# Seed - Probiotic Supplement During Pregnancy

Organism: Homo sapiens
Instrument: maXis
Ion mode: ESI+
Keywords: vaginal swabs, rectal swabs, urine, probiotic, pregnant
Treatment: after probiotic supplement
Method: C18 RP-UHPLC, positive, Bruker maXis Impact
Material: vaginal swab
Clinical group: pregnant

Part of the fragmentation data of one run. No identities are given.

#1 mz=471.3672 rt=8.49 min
128.9565 5
251.0489 6
453.3359 5
471.3646 100

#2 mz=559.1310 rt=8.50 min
357.0657 2
559.1336 100

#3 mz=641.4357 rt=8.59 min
121.0129 2
283.2612 5
311.2963 2
641.4345 100

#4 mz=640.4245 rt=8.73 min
184.8865 9
283.2630 5
311.3028 9
640.4269 100

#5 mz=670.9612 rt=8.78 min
311.2939 4
670.9590 100

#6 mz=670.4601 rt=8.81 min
311.2940 2
670.4577 100

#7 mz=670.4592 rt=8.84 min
311.2925 1
667.0953 1
670.4597 100

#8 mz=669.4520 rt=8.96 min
311.2927 7
666.6351 6
667.4279 5
669.4478 100

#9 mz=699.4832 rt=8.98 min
496.3287 5
699.4814 100

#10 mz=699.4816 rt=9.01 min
184.0695 2
467.3103 2
496.8238 1
699.4792 100

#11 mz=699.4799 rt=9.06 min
184.0726 1
284.8103 1
389.2498 1
563.3799 1
633.1495 1
699.4794 100

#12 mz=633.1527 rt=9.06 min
223.0623 1
268.9948 1
283.0463 1
343.0118 1
355.0700 1
356.0745 1
357.0728 2
373.1075 1
633.1523 100

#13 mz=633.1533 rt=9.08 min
184.8855 3
223.0680 3
227.0475 3
301.0551 2
355.0704 3
356.0703 2
633.1516 100

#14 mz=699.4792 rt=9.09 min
184.0701 1
389.2484 1
699.4785 100

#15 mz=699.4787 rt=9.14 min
184.0722 18
699.4786 100

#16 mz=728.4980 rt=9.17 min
184.0716 6
724.9741 12
725.4780 10
725.9752 5
726.1591 7
728.5015 100

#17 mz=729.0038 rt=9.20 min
725.4772 3
725.8315 3
726.1907 2
726.5070 2
729.0007 100

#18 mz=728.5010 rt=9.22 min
184.8910 1
725.4878 1
725.8330 2
726.1705 2
728.5006 100

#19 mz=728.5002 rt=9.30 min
117.0902 1
725.4965 2
725.8297 2
726.1673 2
726.4937 1
728.5008 100

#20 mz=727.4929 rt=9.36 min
117.9564 8
724.8276 7
725.1660 11
725.4967 31
725.5569 9
725.8320 32
727.4915 100

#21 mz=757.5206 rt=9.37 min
184.0732 14
384.7474 4
757.5240 100

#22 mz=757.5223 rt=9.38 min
184.0706 8
757.5202 100

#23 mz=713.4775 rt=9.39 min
284.8116 6
713.4780 100

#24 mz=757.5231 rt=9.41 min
184.0707 3
331.2034 1
757.5219 100

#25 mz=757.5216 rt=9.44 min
184.0676 1
757.5219 100

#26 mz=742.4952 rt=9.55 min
99.0789 5
175.1345 6
184.0718 6
371.2380 6
445.2830 6
505.3228 7
563.3693 8
603.5365 8
742.4962 100

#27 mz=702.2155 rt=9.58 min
149.0431 16
184.0710 31
223.0636 60
225.0403 13
266.9968 35
281.0500 14
282.0524 21
284.8069 16
285.0120 29
299.0611 31
301.0584 17
339.2902 70
340.2906 18
341.0148 39
342.0152 20
355.0692 100
356.0704 38
357.0661 21
359.0267 40
360.0248 25
371.0996 20
429.0872 38

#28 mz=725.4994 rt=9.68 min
290.8288 3
725.4997 100

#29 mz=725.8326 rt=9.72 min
724.5231 5
725.4984 91
725.8320 100
726.1688 73

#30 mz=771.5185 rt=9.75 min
117.0892 6
184.8892 8
389.2502 7
445.2693 8
447.3031 10
503.3285 7
506.3457 8
621.4218 6
679.4624 7
737.5139 5
769.1742 7
771.5194 100

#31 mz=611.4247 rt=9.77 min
80.9482 6
184.8852 9
284.8104 7
355.0649 6
385.1764 5
608.3326 8
608.6542 5
609.3414 68
611.4277 100

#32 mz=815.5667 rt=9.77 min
184.0710 4
815.5649 100

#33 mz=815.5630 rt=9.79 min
117.9572 1
184.0733 4
190.9020 2
389.2538 1
815.5624 100

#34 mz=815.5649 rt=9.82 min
447.2941 1
505.3305 1
621.4189 1
815.5640 100

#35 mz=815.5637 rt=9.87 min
814.5519 8
815.0593 8
815.5641 100
815.9354 1

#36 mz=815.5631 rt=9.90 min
814.5573 12
815.0570 11
815.5635 100

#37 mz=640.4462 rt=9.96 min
90.9731 7
190.8997 5
311.2952 7
640.4456 100

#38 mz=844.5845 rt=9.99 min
190.8968 2
725.8346 2
841.5787 2
841.9230 5
842.2592 3
844.5873 100

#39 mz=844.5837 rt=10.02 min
337.1047 1
841.5962 1
841.9221 2
842.2473 2
842.5791 1
844.5836 100

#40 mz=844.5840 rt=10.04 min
841.5876 1
841.9134 1
842.5803 1
844.5844 100

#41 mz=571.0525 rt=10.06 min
570.0430 7
570.3840 8
570.7188 100
571.0499 76
571.3861 39

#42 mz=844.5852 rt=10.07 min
264.2677 1
842.2314 1
842.5776 1
844.5847 100

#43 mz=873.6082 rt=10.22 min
190.9019 3
873.6068 100

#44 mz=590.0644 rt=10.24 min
559.0345 5
590.0657 100

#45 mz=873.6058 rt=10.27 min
190.8999 2
873.6067 100

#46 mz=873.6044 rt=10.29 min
190.9012 1
873.6067 100

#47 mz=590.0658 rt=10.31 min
142.9380 6
174.0670 3
203.0928 2
511.2804 2
590.0662 100

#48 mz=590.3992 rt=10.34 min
117.0901 2
142.9364 4
174.0684 4
249.0612 3
307.1036 2
447.2919 3
590.3992 100

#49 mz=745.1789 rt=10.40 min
115.9628 5
745.1790 100

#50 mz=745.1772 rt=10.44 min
115.0739 5
190.8994 9
361.0277 5
745.1757 100

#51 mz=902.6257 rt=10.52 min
901.6133 9
902.0529 2
902.1234 9
902.6271 100
902.9621 1

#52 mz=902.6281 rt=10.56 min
389.2470 1
902.6262 100

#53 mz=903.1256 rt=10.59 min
901.6247 2
903.1287 100

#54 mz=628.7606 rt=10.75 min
99.0775 2
117.9597 2
223.0624 2
299.0577 2
356.0750 2
625.0391 2
628.7614 100

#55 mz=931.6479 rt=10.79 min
157.1049 2
190.8979 4
931.6492 100

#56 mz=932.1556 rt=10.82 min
186.1223 2
930.6411 3
932.1494 100

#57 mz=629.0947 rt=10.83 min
115.0745 1
117.0894 1
117.9578 1
203.0957 1
204.0880 1
223.0625 1
249.0599 1
281.0541 1
355.0669 2
389.2464 1
447.2915 1
629.0946 100

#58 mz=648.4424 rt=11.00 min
337.1062 2
563.3788 1
648.4420 100

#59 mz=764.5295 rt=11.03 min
764.1914 100
764.4527 6
764.5270 89
764.8607 53

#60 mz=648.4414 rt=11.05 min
115.9619 1
117.0889 1
447.2917 1
563.3823 1
648.4426 100
